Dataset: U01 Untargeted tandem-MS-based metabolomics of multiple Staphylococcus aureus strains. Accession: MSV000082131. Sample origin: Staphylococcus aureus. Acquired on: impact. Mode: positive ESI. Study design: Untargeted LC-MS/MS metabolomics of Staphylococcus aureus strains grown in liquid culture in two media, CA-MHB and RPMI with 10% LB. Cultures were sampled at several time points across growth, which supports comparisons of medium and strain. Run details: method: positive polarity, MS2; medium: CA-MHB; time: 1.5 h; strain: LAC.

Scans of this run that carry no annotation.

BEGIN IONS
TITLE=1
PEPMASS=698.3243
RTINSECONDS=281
167.0807 76
183.1485 52
185.0914 66
189.0860 102
212.1026 171
217.0812 347
229.1539 999
230.1581 133
288.1190 104
309.1448 77
440.2498 144
534.2192 122
535.2239 50
554.7654 67
END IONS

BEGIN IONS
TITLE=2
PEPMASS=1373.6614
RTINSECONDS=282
212.1025 118
229.1546 259
440.2501 619
441.2528 136
534.2201 107
553.3329 95
821.3328 121
916.4039 141
917.4069 79
934.4152 714
935.4172 332
936.4223 85
1145.5150 89
1373.6597 999
END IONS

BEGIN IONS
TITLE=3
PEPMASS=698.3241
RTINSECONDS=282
167.0796 61
171.0761 60
185.0914 74
189.0861 131
212.1039 153
217.0814 316
229.1547 999
230.1574 149
288.1196 83
309.1463 79
440.2504 126
462.2335 51
534.2202 115
554.7673 83
END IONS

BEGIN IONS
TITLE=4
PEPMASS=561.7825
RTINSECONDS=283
136.0751 543
155.0809 247
183.1489 216
213.0862 196
217.1341 343
230.1139 999
235.1438 391
240.1692 104
245.1283 204
252.1333 161
263.1395 124
337.2229 375
365.2180 233
399.2021 93
END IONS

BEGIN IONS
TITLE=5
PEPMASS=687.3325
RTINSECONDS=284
167.0811 109
184.1067 54
185.0914 75
189.0864 63
212.1027 195
217.0813 254
229.1543 999
230.1579 126
288.1180 77
309.1449 69
440.2504 135
534.2181 202
535.2206 60
647.3024 56
END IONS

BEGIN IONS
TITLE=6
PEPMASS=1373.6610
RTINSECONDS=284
212.1016 80
229.1548 235
440.2502 507
441.2518 130
534.2194 121
553.3325 88
821.3292 112
916.4028 134
917.4060 72
934.4153 659
935.4181 307
936.4183 87
1145.5145 87
1373.6628 999
END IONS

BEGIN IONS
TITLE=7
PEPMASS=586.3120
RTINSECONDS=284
136.0737 636
155.0801 538
183.1487 545
197.1271 526
204.0971 295
212.1031 477
217.1332 448
225.1237 271
235.1434 452
245.1255 318
284.1240 465
301.1514 824
337.2230 999
365.2182 628
END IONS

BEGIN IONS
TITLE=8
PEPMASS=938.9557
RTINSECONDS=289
173.1249 357
186.1236 999
201.1243 376
214.1182 720
217.0821 290
229.1539 421
230.1135 374
284.1234 387
397.2108 388
428.2097 309
496.2788 331
527.2773 332
625.3201 364
709.3909 338
END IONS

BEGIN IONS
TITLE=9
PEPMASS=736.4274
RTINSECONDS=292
183.1488 157
197.1292 74
211.1439 122
212.1033 220
213.1238 999
215.1375 106
217.0832 135
229.1547 139
244.1308 72
288.1207 94
328.2231 163
534.2196 91
539.3170 123
638.3475 115
END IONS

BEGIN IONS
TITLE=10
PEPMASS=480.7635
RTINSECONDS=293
110.0704 336
136.0751 444
155.0790 463
169.1321 254
183.1485 489
217.1334 547
226.1194 999
229.1534 995
235.1450 285
245.1283 492
251.1465 254
325.1853 639
337.2217 494
399.2012 328
END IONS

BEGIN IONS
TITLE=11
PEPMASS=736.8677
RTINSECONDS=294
183.1490 256
211.1440 188
212.1040 234
213.1227 999
214.1261 114
215.1365 99
217.0807 198
217.1337 113
229.1542 223
230.1129 127
244.1294 114
328.2216 218
394.2437 83
496.3154 80
END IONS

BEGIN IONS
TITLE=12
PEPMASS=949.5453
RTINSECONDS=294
213.1232 999
214.1254 147
215.1372 40
296.1982 54
340.1629 45
383.2290 44
453.2446 55
635.3526 45
638.3524 52
653.3602 145
654.3604 73
674.3499 42
834.4696 52
933.5379 63
END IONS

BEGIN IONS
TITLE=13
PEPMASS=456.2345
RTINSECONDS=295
120.0793 148
136.0744 999
137.0787 106
195.0752 73
217.1335 253
219.1507 85
229.1532 230
235.1439 274
245.1274 124
286.1759 74
292.1284 169
383.2250 116
405.2080 102
439.1934 165
END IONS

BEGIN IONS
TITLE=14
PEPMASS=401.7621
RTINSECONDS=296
110.0689 384
166.0601 329
178.1330 151
183.1491 232
211.1424 141
223.1546 516
229.1562 244
233.1393 125
234.1239 258
251.1495 999
252.1530 120
279.1460 128
364.2343 309
376.1977 179
END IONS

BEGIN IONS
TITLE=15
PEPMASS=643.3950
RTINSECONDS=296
147.0767 241
183.1486 144
185.1655 113
211.1430 115
217.1335 236
226.1182 375
229.1541 609
244.1285 999
245.1293 173
251.1496 104
310.2123 102
325.1856 344
438.2684 163
634.3920 104
END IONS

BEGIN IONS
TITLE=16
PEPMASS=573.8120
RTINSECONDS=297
171.1491 905
199.1072 588
199.1435 398
217.1338 438
227.1022 793
245.1277 508
342.1805 572
344.1811 784
426.2163 376
427.2686 306
455.2639 755
472.2911 362
474.7427 999
475.2445 518
END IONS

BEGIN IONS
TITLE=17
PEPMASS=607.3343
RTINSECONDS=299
136.0746 171
155.0801 158
183.1485 214
185.1645 156
213.0871 166
213.1591 122
217.1336 168
230.1129 999
231.1198 102
245.1279 101
252.1343 101
337.2218 291
365.2174 186
399.2035 91
END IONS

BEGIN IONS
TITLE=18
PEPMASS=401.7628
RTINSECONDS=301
110.0695 351
166.0605 375
178.1312 109
183.1468 143
223.1575 342
229.1545 332
233.1409 162
234.1236 329
249.0964 215
251.1497 999
252.1527 173
261.1331 149
364.2347 324
376.1971 278
END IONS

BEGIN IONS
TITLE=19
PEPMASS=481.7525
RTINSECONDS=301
103.0545 134
120.0793 999
141.1011 108
169.0941 100
171.1133 93
183.1496 123
199.1065 508
217.1333 501
223.1080 297
227.1014 585
229.1514 90
245.1275 389
246.1290 134
326.1698 257
END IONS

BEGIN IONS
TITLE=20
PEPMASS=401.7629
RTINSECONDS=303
110.0692 273
166.0594 405
211.1442 221
221.1034 223
223.1540 351
229.1531 390
233.1361 163
234.1239 266
249.0994 212
251.1494 999
261.1344 173
362.1854 184
364.2346 276
376.1969 298
END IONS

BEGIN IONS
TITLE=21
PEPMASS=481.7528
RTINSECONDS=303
110.0707 411
120.0803 999
169.0978 205
183.1498 331
199.1059 318
211.1445 542
217.1343 609
223.1584 345
227.1010 543
229.1537 460
245.1297 626
251.1499 519
326.1733 294
461.2877 247
END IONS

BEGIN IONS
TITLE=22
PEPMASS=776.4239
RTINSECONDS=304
215.1381 71
230.1146 211
244.1282 77
245.1132 999
246.1176 115
296.1957 115
331.1610 91
355.1636 85
455.2672 90
583.3232 316
584.3275 124
626.3538 81
707.4067 139
725.4183 236
END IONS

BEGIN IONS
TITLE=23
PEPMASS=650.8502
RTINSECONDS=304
155.0831 216
173.1272 235
183.1484 343
201.1245 505
211.1424 262
213.0854 205
217.1327 189
229.1554 591
230.1133 999
244.1320 331
300.1888 230
337.2215 357
365.2235 340
594.3261 267
END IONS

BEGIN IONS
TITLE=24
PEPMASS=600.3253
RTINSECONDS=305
136.0745 514
155.0804 313
183.1489 594
212.1032 591
217.1335 877
232.1282 301
235.1441 483
245.1307 708
252.1341 421
263.1378 325
312.1564 338
329.1826 877
337.2222 999
365.2175 619
END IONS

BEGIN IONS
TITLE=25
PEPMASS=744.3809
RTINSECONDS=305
155.0804 269
183.1483 542
211.1437 408
212.1031 403
215.1388 496
217.0835 281
217.1330 494
227.1007 535
229.1531 999
230.1116 266
244.1301 417
245.1239 352
342.2395 274
344.1805 908
END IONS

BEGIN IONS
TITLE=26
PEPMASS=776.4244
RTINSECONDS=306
197.1280 101
230.1136 200
245.1131 999
246.1165 128
296.1961 153
331.1605 130
342.1804 108
455.2648 124
583.3244 319
584.3270 108
626.3495 92
707.4050 111
725.4169 188
726.4178 92
END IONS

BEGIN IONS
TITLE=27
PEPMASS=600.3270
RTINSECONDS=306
136.0739 487
171.1126 520
212.1026 696
217.1340 999
227.1012 526
235.1447 507
245.1247 635
252.1345 482
329.1817 983
337.2224 938
342.1779 511
344.1813 466
365.2178 766
583.3245 564
END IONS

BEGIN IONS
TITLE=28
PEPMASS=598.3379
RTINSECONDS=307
143.1177 939
171.1106 719
199.1074 591
212.1024 785
217.1319 799
227.1037 651
245.1272 748
329.1811 803
337.2227 733
342.1815 560
344.1806 790
365.2201 705
455.2677 568
583.3223 999
END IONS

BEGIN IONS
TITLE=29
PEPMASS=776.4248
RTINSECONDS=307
197.1283 114
230.1134 162
245.1131 999
246.1165 124
296.1967 145
331.1595 141
342.1817 116
395.2650 80
455.2642 115
583.3236 313
584.3264 113
626.3513 79
707.4067 107
725.4184 193
END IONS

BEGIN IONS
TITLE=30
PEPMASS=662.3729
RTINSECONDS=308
169.1323 60
197.1272 59
199.1073 75
245.1132 999
246.1158 121
296.1965 88
298.1760 145
342.1805 144
397.2429 221
455.2649 115
496.3123 193
497.3153 58
583.3223 245
584.3243 66
END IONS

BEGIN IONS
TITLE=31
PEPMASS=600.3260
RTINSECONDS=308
136.0755 508
183.1488 518
212.1014 840
217.1341 999
227.1006 560
245.1272 776
252.1343 435
263.1400 540
329.1837 861
337.2234 959
344.1780 587
365.2178 572
455.2645 458
583.3223 592
END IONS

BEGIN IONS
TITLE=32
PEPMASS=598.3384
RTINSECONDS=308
136.0732 357
169.1343 384
183.1489 374
199.1050 326
212.1026 480
217.1322 999
227.1018 564
235.1443 447
245.1247 639
329.1811 833
337.2214 540
342.1812 576
344.1830 459
583.3219 510
END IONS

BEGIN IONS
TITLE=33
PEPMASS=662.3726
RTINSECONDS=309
169.1331 108
185.1646 91
197.1286 111
229.1561 258
245.1131 999
246.1160 131
296.1961 97
298.1777 196
342.1822 123
397.2440 242
455.2641 148
496.3130 236
583.3239 267
584.3240 75
END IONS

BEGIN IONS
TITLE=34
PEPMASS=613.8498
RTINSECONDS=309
169.1331 203
197.1288 289
201.1244 131
212.1040 93
229.1559 116
245.1135 999
246.1160 132
296.1961 268
342.1809 209
395.2657 179
427.2725 121
455.2647 219
583.3196 253
584.3246 103
END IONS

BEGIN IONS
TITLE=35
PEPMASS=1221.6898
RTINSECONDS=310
296.1940 120
395.2675 96
455.2643 72
583.3240 213
584.3286 80
781.4560 83
827.4336 637
828.4317 315
829.4354 79
849.5193 120
977.5854 197
978.5855 73
1025.5630 87
1221.6899 999
END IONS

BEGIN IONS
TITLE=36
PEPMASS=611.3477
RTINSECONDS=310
136.0754 116
169.1330 125
183.1477 98
197.1280 270
211.1434 129
212.1013 103
217.1331 143
245.1130 999
246.1181 131
296.1956 221
342.1820 173
395.2672 103
455.2690 126
583.3236 211
END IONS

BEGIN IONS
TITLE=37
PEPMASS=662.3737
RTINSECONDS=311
169.1328 270
183.1470 124
185.1640 136
197.1273 135
211.1441 130
229.1553 550
244.1289 404
245.1132 999
246.1184 159
298.1758 136
397.2429 150
455.2625 132
476.2585 128
496.3166 139
END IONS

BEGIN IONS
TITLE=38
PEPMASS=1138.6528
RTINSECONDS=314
342.1826 145
358.1982 75
455.2658 85
583.3234 364
584.3251 141
682.3887 114
781.4610 325
782.4635 126
827.4314 380
828.4313 164
894.5444 198
940.5148 516
941.5149 248
1138.6545 999
END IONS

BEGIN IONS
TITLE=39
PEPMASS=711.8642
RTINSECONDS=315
183.1497 463
195.1118 230
199.1070 359
217.1354 390
226.1186 335
227.1029 330
229.1556 553
230.1150 623
244.1278 342
245.1348 248
278.1519 238
331.1580 350
428.2104 999
429.2153 228
END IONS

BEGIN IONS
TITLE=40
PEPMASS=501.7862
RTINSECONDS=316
120.0795 150
127.0857 145
136.0753 432
155.0809 243
183.1493 156
185.1646 386
213.1601 226
217.1337 455
229.1541 999
230.1561 148
245.1289 313
261.1228 145
286.1753 273
383.2280 268
END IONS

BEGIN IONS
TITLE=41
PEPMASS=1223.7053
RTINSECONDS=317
342.1825 104
344.1816 82
455.2661 128
472.2399 94
583.3224 377
584.3260 112
682.3971 88
752.4713 190
880.5280 586
881.5328 279
926.4981 816
927.5024 411
928.5060 108
1223.7054 999
END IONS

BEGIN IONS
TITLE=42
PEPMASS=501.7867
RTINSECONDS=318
120.0800 175
127.0865 164
136.0748 352
155.0824 436
183.1466 217
185.1641 213
213.1612 211
217.1342 290
229.1543 999
233.1341 213
245.1306 276
261.1220 161
286.1749 263
383.2259 224
END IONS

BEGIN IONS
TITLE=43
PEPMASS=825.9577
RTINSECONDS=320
197.1281 190
199.1083 216
227.1019 421
230.1143 304
296.1968 190
331.1612 194
344.1815 999
345.1855 160
455.2649 162
583.3241 531
584.3252 202
626.3516 160
707.4073 232
725.4172 437
END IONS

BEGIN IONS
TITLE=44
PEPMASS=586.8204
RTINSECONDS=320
120.0800 602
166.0864 278
171.1491 593
183.1478 311
199.1068 556
227.1017 405
245.1260 539
342.1827 439
392.1858 315
427.2725 416
455.2651 438
472.2886 273
583.3229 999
584.3290 407
END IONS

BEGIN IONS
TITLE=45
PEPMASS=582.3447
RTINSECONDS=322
127.0846 118
147.0763 251
155.0806 115
183.1481 204
211.1445 193
217.1314 99
227.1015 81
229.1541 100
231.1222 73
244.1292 999
245.1307 230
263.1356 58
310.2135 214
360.1903 79
END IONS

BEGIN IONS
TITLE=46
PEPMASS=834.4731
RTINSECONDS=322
197.1284 153
199.1077 161
227.1019 434
230.1131 460
296.1965 248
331.1592 278
344.1816 999
345.1846 198
395.2647 145
583.3233 371
584.3261 160
707.4056 186
725.4197 465
726.4213 191
END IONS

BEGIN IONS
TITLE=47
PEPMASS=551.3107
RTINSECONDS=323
120.0794 333
169.1330 347
185.1649 540
197.1289 868
199.1069 399
217.1328 834
227.1015 472
229.1546 755
230.1155 725
245.1276 999
296.1995 435
331.1627 529
342.1816 859
455.2649 485
END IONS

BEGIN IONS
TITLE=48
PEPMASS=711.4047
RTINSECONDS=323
197.1293 105
199.1076 396
227.1023 592
229.1175 254
247.1288 95
298.1759 256
342.1809 166
344.1812 999
345.1850 184
397.2444 334
455.2642 176
496.3113 322
583.3231 361
584.3282 130
END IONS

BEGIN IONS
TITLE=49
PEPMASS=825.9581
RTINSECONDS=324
199.1077 221
227.1029 405
230.1143 308
296.1969 309
331.1608 217
344.1819 999
345.1832 175
455.2651 175
583.3237 537
584.3282 173
626.3474 186
707.4088 195
725.4183 440
726.4232 179
END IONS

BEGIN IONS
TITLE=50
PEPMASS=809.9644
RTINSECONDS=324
195.1132 39
197.1276 41
200.1384 87
229.1530 37
263.1390 392
264.1417 51
308.1995 38
360.1914 999
361.1941 200
362.1998 37
409.2432 43
459.2582 35
638.3510 85
639.3553 35
END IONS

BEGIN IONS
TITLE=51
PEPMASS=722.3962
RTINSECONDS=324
197.1286 253
199.1060 532
227.1020 563
229.1182 174
296.1972 162
298.1759 480
344.1811 999
345.1833 219
397.2439 567
398.2453 163
455.2645 140
496.3109 369
497.3152 135
583.3221 312
END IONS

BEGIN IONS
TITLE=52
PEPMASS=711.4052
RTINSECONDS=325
199.1081 452
227.1024 659
229.1182 251
247.1281 117
296.1975 104
298.1754 335
342.1819 199
344.1820 999
345.1855 172
397.2441 390
455.2638 216
496.3146 295
583.3242 384
584.3251 146
END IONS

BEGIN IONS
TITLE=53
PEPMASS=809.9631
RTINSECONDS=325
169.1341 23
195.1136 31
197.1275 32
200.1406 64
228.1361 28
263.1393 345
264.1398 51
308.1973 38
360.1913 999
361.1949 189
362.1989 30
537.3041 31
620.3381 28
638.3500 76
END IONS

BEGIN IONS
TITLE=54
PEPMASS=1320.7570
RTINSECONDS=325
197.1284 49
296.1983 99
395.2627 92
492.3195 67
583.3252 165
584.3306 54
849.5278 107
850.5284 67
926.4995 500
927.4994 239
928.5100 67
977.5802 177
978.5911 109
1320.7583 999
END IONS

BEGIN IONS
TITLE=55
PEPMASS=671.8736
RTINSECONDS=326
169.1337 682
197.1281 999
199.1074 321
227.1022 580
229.1178 240
245.1270 201
296.1966 902
297.1980 171
342.1833 215
344.1826 966
345.1834 169
395.2664 311
455.2656 245
583.3259 296
END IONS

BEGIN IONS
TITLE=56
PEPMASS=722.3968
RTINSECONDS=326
169.1321 200
197.1283 346
199.1075 393
227.1025 650
229.1171 166
229.1571 305
296.1976 212
298.1766 460
344.1799 999
345.1852 223
397.2439 587
455.2638 251
496.3156 416
583.3215 352
END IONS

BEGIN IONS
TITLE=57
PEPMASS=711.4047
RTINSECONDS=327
199.1081 497
227.1033 519
229.1165 257
229.1545 144
247.1296 120
298.1763 285
342.1801 167
344.1813 999
345.1858 141
397.2433 425
455.2672 202
496.3116 283
497.3138 131
583.3226 362
END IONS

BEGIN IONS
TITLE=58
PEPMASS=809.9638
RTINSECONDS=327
195.1111 32
200.1394 74
215.1392 32
229.1542 34
244.1283 63
263.1388 333
264.1414 62
360.1913 999
361.1952 234
362.2012 39
409.2464 35
537.3027 30
620.3384 30
638.3499 78
END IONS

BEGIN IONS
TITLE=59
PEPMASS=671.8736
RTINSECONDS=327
169.1311 441
197.1275 999
227.1037 615
229.1149 268
229.1594 217
245.1253 208
296.1976 786
326.1716 170
342.1816 289
344.1805 879
395.2643 270
455.2645 250
583.3239 282
584.3241 205
END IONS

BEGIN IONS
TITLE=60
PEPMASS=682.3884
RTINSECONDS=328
173.1288 157
183.1499 171
197.1287 212
211.1481 154
226.1174 310
229.1521 174
230.1140 175
245.1217 205
263.1384 789
340.1625 239
360.1926 999
361.1931 340
453.2467 243
653.3605 197
END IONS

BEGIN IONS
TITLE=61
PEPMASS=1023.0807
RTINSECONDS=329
195.1113 25
226.1198 26
263.1392 188
340.1620 39
360.1913 999
361.1937 243
362.1981 28
453.2432 57
459.2570 42
635.3478 37
636.3418 36
638.3555 36
653.3613 115
654.3668 39
END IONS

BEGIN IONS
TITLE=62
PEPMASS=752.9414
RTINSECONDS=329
183.1478 120
211.1446 144
229.1544 452
244.1333 84
245.1241 108
263.1389 508
264.1444 67
286.1782 70
342.1764 90
360.1919 999
361.1904 143
383.2278 180
622.0347 83
751.4315 94
END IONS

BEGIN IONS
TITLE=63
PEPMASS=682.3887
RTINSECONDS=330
173.1276 162
195.1132 129
197.1282 287
226.1202 214
229.1537 153
263.1381 843
264.1404 139
296.1950 204
340.1642 330
360.1903 999
361.1944 327
453.2478 285
638.3532 150
653.3539 127
END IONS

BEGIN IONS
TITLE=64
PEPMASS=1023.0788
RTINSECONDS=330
197.1277 38
226.1181 25
263.1392 212
340.1609 47
360.1920 999
361.1942 180
453.2428 45
459.2613 47
635.3492 29
636.3423 37
638.3475 46
653.3596 132
654.3682 49
933.5372 37
END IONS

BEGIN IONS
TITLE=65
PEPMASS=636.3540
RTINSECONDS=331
120.0804 450
166.0844 241
199.1063 238
217.1326 232
226.1174 347
227.1023 632
245.1314 340
265.1528 226
342.1838 404
427.2713 262
455.2618 384
486.2699 247
583.3265 999
584.3259 234
END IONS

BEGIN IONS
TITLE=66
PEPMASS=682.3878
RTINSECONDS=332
197.1276 266
217.1345 142
226.1211 187
229.1540 127
263.1401 847
264.1404 146
296.1956 132
340.1630 382
360.1933 999
361.1987 252
425.2484 147
453.2444 355
653.3559 130
654.3656 144
END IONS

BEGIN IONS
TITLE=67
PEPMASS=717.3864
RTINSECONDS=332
169.1334 270
197.1282 128
229.1565 134
245.1136 999
246.1197 139
310.1395 197
342.1821 253
381.2129 204
409.2077 513
427.2714 127
455.2634 194
508.2729 362
583.3219 466
584.3237 180
END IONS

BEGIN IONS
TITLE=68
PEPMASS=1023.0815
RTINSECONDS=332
203.1024 25
263.1377 154
264.1403 38
340.1577 44
360.1917 999
361.1938 225
453.2468 59
454.2489 27
459.2604 58
583.3221 27
635.3445 26
638.3477 45
653.3625 170
654.3616 48
END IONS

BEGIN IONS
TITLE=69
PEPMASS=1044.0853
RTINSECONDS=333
245.1129 999
246.1176 105
342.1829 56
355.1639 50
373.1724 62
455.2654 85
583.3241 300
584.3233 98
638.3485 43
827.4294 450
828.4335 200
829.4366 62
865.4729 62
1032.6089 76
END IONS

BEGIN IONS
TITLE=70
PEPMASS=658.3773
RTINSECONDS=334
120.0795 186
183.1495 202
195.1118 165
211.1466 206
217.1332 237
227.1009 218
245.1138 999
342.1815 308
344.1815 225
358.2146 174
455.2642 280
583.3217 401
584.3234 160
638.3491 161
END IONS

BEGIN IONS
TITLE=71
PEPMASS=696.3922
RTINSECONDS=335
195.1120 98
200.1393 441
217.1338 91
228.1337 100
245.1139 999
246.1176 103
308.1961 78
342.1810 200
427.2682 90
455.2659 175
472.2923 101
583.3229 356
584.3259 106
638.3500 171
END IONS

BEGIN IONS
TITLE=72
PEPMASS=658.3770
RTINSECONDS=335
120.0810 134
183.1485 141
195.1110 115
211.1443 175
217.1339 194
245.1147 999
246.1147 132
342.1819 188
344.1818 128
427.2711 118
455.2688 241
472.2924 123
583.3236 387
584.3240 115
END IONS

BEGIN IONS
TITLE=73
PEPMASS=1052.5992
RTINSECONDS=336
200.1401 77
245.1132 999
246.1151 105
342.1808 76
355.1607 71
455.2678 63
583.3215 275
584.3251 81
827.4308 392
828.4308 194
941.0141 208
941.5145 143
942.0168 82
1032.6086 63
END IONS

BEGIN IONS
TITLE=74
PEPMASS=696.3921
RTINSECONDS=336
120.0804 85
195.1126 111
200.1395 493
217.1353 97
228.1340 105
245.1138 999
246.1175 107
342.1815 234
427.2711 91
455.2649 215
583.3229 361
584.3262 147
620.3397 83
638.3467 177
END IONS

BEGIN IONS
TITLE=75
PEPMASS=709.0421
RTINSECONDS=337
141.1015 167
155.1175 203
183.1123 242
183.1501 199
200.1396 999
201.1407 145
211.1420 241
228.1330 204
229.1568 149
245.1138 366
633.0006 365
633.3322 509
633.6668 179
633.9974 127
END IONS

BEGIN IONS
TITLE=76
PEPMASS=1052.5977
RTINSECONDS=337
200.1373 79
245.1130 999
246.1153 124
373.1716 89
455.2677 91
583.3262 332
584.3302 75
638.3474 78
827.4294 431
828.4296 211
865.4732 85
941.0114 211
941.5128 222
942.0128 92
END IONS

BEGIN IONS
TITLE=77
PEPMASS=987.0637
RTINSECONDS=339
245.1126 999
246.1152 88
342.1821 92
355.1624 74
356.1465 50
373.1700 64
455.2668 86
472.2952 66
583.3242 374
584.3284 81
638.3463 54
751.4447 40
827.4308 230
828.4302 97
END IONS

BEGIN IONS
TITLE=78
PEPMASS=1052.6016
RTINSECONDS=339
228.1338 65
245.1128 999
246.1152 108
308.1983 74
355.1627 59
373.1706 64
455.2631 78
583.3261 318
584.3266 95
827.4299 360
828.4319 182
941.0091 206
941.5162 183
942.0160 63
END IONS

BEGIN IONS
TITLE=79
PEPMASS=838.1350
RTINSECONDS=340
226.1179 96
245.1129 999
246.1165 121
340.1607 149
342.1796 115
453.2448 170
455.2635 141
583.3233 343
584.3281 110
638.3500 92
653.3594 180
821.4180 128
827.4294 131
828.4319 77
END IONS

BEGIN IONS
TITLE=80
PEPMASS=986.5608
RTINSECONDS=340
229.1544 42
245.1127 999
246.1175 123
342.1818 98
373.1714 94
427.2781 44
455.2663 87
456.2639 41
472.2915 55
583.3236 365
584.3236 127
751.4416 47
827.4308 235
828.4319 148
END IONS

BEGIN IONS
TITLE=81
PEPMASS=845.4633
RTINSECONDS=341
226.1157 88
229.1540 81
245.1129 999
246.1159 105
340.1620 191
342.1822 107
453.2460 163
455.2621 116
583.3218 263
584.3259 106
638.3529 108
653.3601 168
827.4290 117
843.4023 834
END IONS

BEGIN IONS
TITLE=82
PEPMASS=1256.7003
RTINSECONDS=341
245.1132 879
246.1175 101
355.1601 88
453.2428 117
455.2647 100
583.3241 498
584.3269 176
635.3514 96
653.3633 427
654.3618 138
827.4300 999
828.4319 453
829.4304 128
1032.6100 109
END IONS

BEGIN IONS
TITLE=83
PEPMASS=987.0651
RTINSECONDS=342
230.1126 54
245.1130 999
246.1176 153
342.1812 137
355.1591 61
373.1721 68
455.2646 123
555.3303 46
583.3232 407
584.3266 184
751.4373 68
827.4332 274
828.4355 139
984.4761 71
END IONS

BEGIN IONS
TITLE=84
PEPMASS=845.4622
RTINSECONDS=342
226.1185 99
229.1551 183
245.1129 999
246.1161 111
340.1593 148
342.1814 98
453.2473 125
455.2629 93
583.3201 312
584.3246 129
653.3579 177
827.4282 144
828.4434 113
843.4009 882
END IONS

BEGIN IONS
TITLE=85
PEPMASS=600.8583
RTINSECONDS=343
110.0726 118
127.0859 196
155.0849 162
183.1451 84
211.1430 118
229.1537 999
245.1312 73
251.1486 116
279.1440 79
284.1357 153
302.1510 74
348.2031 104
392.2292 147
461.2892 135
END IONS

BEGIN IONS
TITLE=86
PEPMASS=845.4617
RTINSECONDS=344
183.1486 145
227.1012 124
229.1566 189
245.1128 999
246.1158 130
340.1615 190
342.1799 257
453.2437 146
455.2691 140
583.3226 296
638.3500 157
653.3576 186
749.4305 175
843.4026 969
END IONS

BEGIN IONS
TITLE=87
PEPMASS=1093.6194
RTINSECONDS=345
227.1024 210
229.1201 60
344.1808 999
345.1848 178
454.2283 49
455.2632 59
472.2379 97
583.3248 230
584.3257 84
865.4758 67
926.4982 432
927.4965 251
928.5017 60
1032.6079 78
END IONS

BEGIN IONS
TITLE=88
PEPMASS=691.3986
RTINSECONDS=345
197.1277 295
199.1061 483
211.1426 446
217.1318 276
227.1021 499
229.1177 479
229.1535 322
245.1275 479
247.1291 298
342.1808 370
344.1815 958
472.2920 395
583.3242 999
584.3205 335
END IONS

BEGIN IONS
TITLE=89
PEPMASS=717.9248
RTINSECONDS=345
197.1280 123
199.1085 266
211.1457 148
227.1025 467
229.1180 125
229.1554 228
310.2125 271
344.1804 999
345.1835 148
409.2826 280
410.2889 110
455.2656 168
508.3499 174
583.3212 364
END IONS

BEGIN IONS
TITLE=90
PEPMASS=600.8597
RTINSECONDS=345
110.0697 150
136.0755 136
155.0803 194
183.1477 119
199.1198 119
217.1307 251
229.1539 999
230.1618 164
245.1317 124
286.1754 128
337.2201 165
383.2292 367
384.2308 115
411.2226 159
END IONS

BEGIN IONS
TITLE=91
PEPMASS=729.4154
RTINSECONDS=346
199.1077 339
200.1388 999
227.1022 504
228.1333 280
229.1171 194
245.1272 192
342.1814 336
344.1814 967
345.1846 180
455.2646 374
472.2910 196
583.3229 805
584.3273 293
638.3500 330
END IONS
